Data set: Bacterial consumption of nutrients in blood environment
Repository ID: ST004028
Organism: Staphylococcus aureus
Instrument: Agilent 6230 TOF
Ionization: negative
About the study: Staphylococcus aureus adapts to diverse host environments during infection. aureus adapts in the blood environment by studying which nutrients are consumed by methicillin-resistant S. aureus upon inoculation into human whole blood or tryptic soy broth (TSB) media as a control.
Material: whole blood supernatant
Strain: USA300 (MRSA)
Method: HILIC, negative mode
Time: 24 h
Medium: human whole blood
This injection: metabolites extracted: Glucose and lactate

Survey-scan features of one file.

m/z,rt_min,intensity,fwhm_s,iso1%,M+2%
1038.015,7.65,6.5e3,6,-,-
568.831,7.67,3.3e4,183,-,-
652.792,7.68,3.1e4,87,-,-
364.868,7.68,2.5e4,61,-,-
804.740,7.68,2.5e4,80,-,-
904.678,7.68,1.1e4,53,-,-
602.782,7.68,6.4e3,60,-,-
880.707,7.68,6.1e3,74,-,-
998.676,7.68,6.0e3,76,-,-
296.881,7.70,1.2e4,53,-,-
737.757,7.70,7.6e3,62,-,-
974.681,7.70,7.5e3,72,-,-
214.919,7.72,6.1e3,22,-,-
684.742,7.73,9.8e3,51,-,-
957.692,7.73,6.8e3,56,-,-
888.702,7.75,1.8e4,65,35,-
670.776,7.75,1.0e4,38,-,-
922.682,7.75,6.1e3,52,-,-
432.855,7.77,3.0e4,78,-,-
516.817,7.77,2.2e4,64,-,-
668.766,7.77,2.1e4,60,-,-
820.715,7.77,1.8e4,59,-,-
752.728,7.77,1.5e4,52,-,-
518.817,7.77,8.2e3,64,-,-
770.737,7.77,6.7e3,52,-,-
380.843,7.77,6.2e3,64,-,-
778.741,7.78,7.7e3,120,57,-
1042.669,7.78,7.5e3,79,50,-
1124.621,7.78,6.4e3,57,-,-
600.778,7.80,1.5e4,54,-,-
822.727,7.80,1.1e4,28,-,-
972.665,7.80,1.1e4,55,-,-
838.717,7.80,8.2e3,55,-,-
1056.632,7.80,7.3e3,54,-,-
212.920,7.82,2.5e4,70,-,-
768.705,7.82,6.9e3,35,-,-
990.666,7.82,6.3e3,56,-,-
500.843,7.83,3.2e4,100,-,-
736.753,7.83,2.5e4,67,-,-
448.830,7.83,1.5e4,53,-,-
806.751,7.85,1.1e4,97,-,-
282.906,7.85,8.3e3,77,-,-
988.642,7.85,6.4e3,30,-,-
890.718,7.87,9.4e3,89,-,-
1126.630,7.87,6.5e3,30,-,-
366.867,7.88,7.1e3,66,-,-
654.796,7.90,1.1e4,75,-,-
532.791,7.90,7.9e3,52,-,-
862.702,7.90,6.4e3,68,-,-
836.691,7.92,1.1e4,46,-,-
1040.653,7.92,1.1e4,56,-,-
586.805,7.92,1.0e4,77,-,-
754.751,7.92,8.9e3,48,-,-
1108.641,7.92,8.3e3,68,-,-
821.720,7.92,6.5e3,60,-,-
111.869,7.93,7.6e3,14,-,-
653.797,7.93,6.8e3,92,-,-
218.936,7.95,7.0e3,24,-,-
728.759,7.95,6.9e3,62,-,-
1058.648,7.95,6.2e3,46,-,-
872.728,7.96,2.1e4,91,-,-
874.737,7.96,9.3e3,112,-,-
822.728,7.98,9.0e3,16,-,-
584.804,8.01,2.7e4,76,-,-
1176.627,8.01,7.2e3,81,-,-
197.954,8.01,7.1e3,42,-,-
796.745,8.05,7.5e3,95,-,-
265.938,8.05,6.4e3,80,-,-
1008.701,8.08,1.1e4,132,-,-
720.779,8.10,3.0e4,107,27,-
266.933,8.10,8.1e3,59,-,-
1022.653,8.13,7.3e3,11,-,-
686.780,8.13,7.1e3,28,-,-
1038.017,8.13,6.4e3,7,-,-
570.831,8.15,9.5e3,169,-,-
722.782,8.16,1.2e4,79,-,-
1160.647,8.16,7.2e3,93,-,-
181.977,8.16,6.5e3,44,-,-
1024.677,8.18,1.2e4,91,-,-
822.742,8.23,8.4e3,38,-,-
788.766,8.25,2.5e4,134,28,-
914.713,8.28,7.2e3,121,-,-
136.984,8.28,7.1e3,18,-,-
1178.643,8.28,6.2e3,105,-,-
790.771,8.31,1.0e4,107,-,-
670.789,8.31,7.9e3,30,-,-
864.726,8.31,6.3e3,54,75,-
830.750,8.33,8.1e3,158,-,-
1017.659,8.35,3.0e4,20,63,-
940.702,8.35,1.6e4,104,-,-
941.680,8.35,7.6e3,15,-,-
939.636,8.36,2.0e4,27,-,-
638.820,8.36,1.0e4,159,-,-
712.781,8.40,7.3e3,111,-,-
636.818,8.41,3.2e4,149,22,-
754.763,8.41,7.4e3,30,-,-
1050.684,8.41,6.0e3,116,-,-
418.882,8.43,8.8e3,191,-,-
1035.715,8.43,7.9e3,7,-,-
1119.698,8.43,5.9e3,163,-,-
